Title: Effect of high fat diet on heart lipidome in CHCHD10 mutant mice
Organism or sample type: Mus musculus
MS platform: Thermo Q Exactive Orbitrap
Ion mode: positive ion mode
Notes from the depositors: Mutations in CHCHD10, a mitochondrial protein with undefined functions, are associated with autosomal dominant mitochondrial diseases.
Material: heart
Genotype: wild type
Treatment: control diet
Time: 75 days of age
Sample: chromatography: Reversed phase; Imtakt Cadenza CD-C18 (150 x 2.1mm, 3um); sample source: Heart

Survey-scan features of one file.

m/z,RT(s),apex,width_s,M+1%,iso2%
355.3320,543,4.5e5,10,21,-
309.2789,544,3.9e5,10,22,-
432.3686,545,4.0e5,10,29,-
578.4185,548,2.7e5,10,35,8
552.4028,549,1.4e6,11,31,6
788.5441,549,2.8e5,11,52,-
742.5679,552,4.3e5,9,44,12
552.3099,557,2.8e5,10,34,-
511.2833,558,2.9e5,10,35,-
393.2977,562,4.1e5,34,25,-
814.5594,562,2.9e5,50,45,-
698.5418,563,5.6e5,10,41,10
328.3210,570,7.8e5,10,23,-
569.4356,570,4.1e5,10,44,8
368.4253,573,8.2e5,16,26,4
654.5156,575,6.7e5,10,39,9
342.3732,575,3.2e5,16,28,-
507.3661,583,3.5e5,16,31,-
502.4106,583,2.9e5,16,33,-
610.4892,589,5.9e5,10,36,9
451.3185,590,3.8e5,10,29,-
533.3817,590,3.6e5,18,31,-
528.4263,590,3.3e5,18,32,-
284.2947,604,2.6e5,12,19,-
566.4629,605,4.9e5,10,33,6
310.3103,608,1.1e6,10,22,-
838.5592,609,4.3e5,32,54,-
840.5728,609,3.2e5,25,-,-
820.5481,610,1.3e6,16,52,-
538.4231,612,4.9e5,11,31,-
866.5897,612,4.9e5,21,47,18
996.2588,612,2.6e5,9,38,18
844.5456,619,3.9e5,21,53,-
381.2972,619,3.7e5,11,26,-
822.5634,620,1.8e6,23,51,19
702.2132,620,3.9e5,14,58,49
774.5637,621,1.4e6,11,45,13
800.5790,621,6.5e5,20,46,15
846.5627,621,4.7e5,12,47,-
796.5466,621,4.7e5,18,47,-
